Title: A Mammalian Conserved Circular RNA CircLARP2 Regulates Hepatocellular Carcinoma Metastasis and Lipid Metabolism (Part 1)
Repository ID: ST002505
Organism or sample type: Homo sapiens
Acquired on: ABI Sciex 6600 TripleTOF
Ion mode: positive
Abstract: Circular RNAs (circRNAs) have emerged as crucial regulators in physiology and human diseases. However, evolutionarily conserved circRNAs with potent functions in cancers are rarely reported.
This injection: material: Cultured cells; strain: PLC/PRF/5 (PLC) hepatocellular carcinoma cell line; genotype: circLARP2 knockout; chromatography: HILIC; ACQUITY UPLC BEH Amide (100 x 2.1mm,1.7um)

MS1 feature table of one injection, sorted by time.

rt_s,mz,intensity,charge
1099,906.887,9.7e6,1
1099,631.601,8.9e6,1
1099,955.807,6.0e6,1
1099,956.900,2.0e6,-
1100,883.807,1.2e7,1
1100,913.817,1.0e7,1
1100,861.825,3.6e6,-
1100,929.792,2.0e6,-
1100,852.836,1.0e7,1
1100,523.471,4.7e6,1
1100,857.792,4.3e6,1
1100,673.589,4.0e6,1
1100,565.518,3.2e6,1
1100,972.872,2.6e6,1
1100,910.826,2.5e6,-
1101,942.883,1.2e7,-
1101,1039.944,8.7e6,-
1101,685.612,7.2e6,1
1101,591.534,7.0e6,1
1101,1024.910,4.5e6,1
1101,725.621,3.0e6,-
1101,1050.920,2.8e6,1
1101,1090.972,2.6e6,1
1101,999.894,2.5e6,-
1101,995.915,2.3e6,-
1101,992.951,2.0e6,-
1101,947.839,2.0e6,-
1101,603.569,1.9e6,-
1102,701.643,1.6e7,1
1102,979.865,1.2e7,1
1102,1005.881,8.9e6,1
1102,617.551,3.5e6,1
1102,671.574,1.9e6,-
1102,268.299,1.6e6,-
1102,1028.954,1.4e7,1
1102,1483.389,1.2e7,1
1102,1462.326,7.5e6,1
1102,1064.955,3.7e6,1
1102,1488.344,2.7e6,1
1102,779.744,2.3e6,-
1102,771.640,2.0e6,1
1102,995.839,1.9e6,1
1103,1102.028,1.1e7,1
1103,1026.942,9.6e6,1
1103,953.847,5.3e6,1
1103,647.596,2.7e6,-
1103,1020.928,2.2e6,-
1103,1212.989,1.8e6,-
1103,673.613,1.7e6,1
1104,675.628,1.8e7,1
1104,257.226,1.4e7,1
1104,733.684,5.4e6,1
1104,217.195,5.1e6,-
1104,671.632,4.7e6,1
1104,219.210,4.6e6,1
1104,261.257,4.2e6,-
1104,707.669,3.9e6,1
1104,703.655,2.8e6,1
1104,1018.913,2.0e6,-
1104,301.288,1.8e6,-
1104,235.241,1.8e6,-
1104,1076.013,2.3e7,1
1104,922.874,1.5e7,1
1104,243.210,1.5e7,1
1104,287.273,1.3e7,1
1104,215.179,1.1e7,1
1104,259.242,1.1e7,1
1104,901.856,9.5e6,1
1104,1436.310,8.0e6,1
1104,229.195,7.8e6,1
1104,273.257,7.1e6,1
1104,247.241,6.9e6,1
1104,203.179,6.7e6,-
1104,201.163,6.7e6,1
1104,233.226,6.6e6,-
1104,313.288,4.7e6,1
1104,970.915,4.3e6,-
1104,673.647,3.8e6,1
1104,589.518,3.7e6,1
1104,1414.331,3.4e6,1
1104,299.273,3.3e6,-
1104,245.226,3.3e6,-
1104,255.210,2.9e6,-
1104,737.694,2.4e6,1
1104,205.195,2.4e6,-
1104,1283.066,2.3e6,1
1104,327.304,2.2e6,-
1104,221.226,2.0e6,-
1104,207.210,1.8e6,-
1104,271.241,1.8e6,-
1104,1441.349,1.7e6,-
1104,880.824,1.6e6,-
1105,776.726,1.6e7,1
1105,647.630,1.5e7,1
1105,1405.341,1.4e7,1
1105,923.838,1.2e7,1
1105,781.682,5.9e6,-
1105,782.685,5.0e6,-
1105,913.797,3.5e6,1
1105,927.872,3.4e6,1
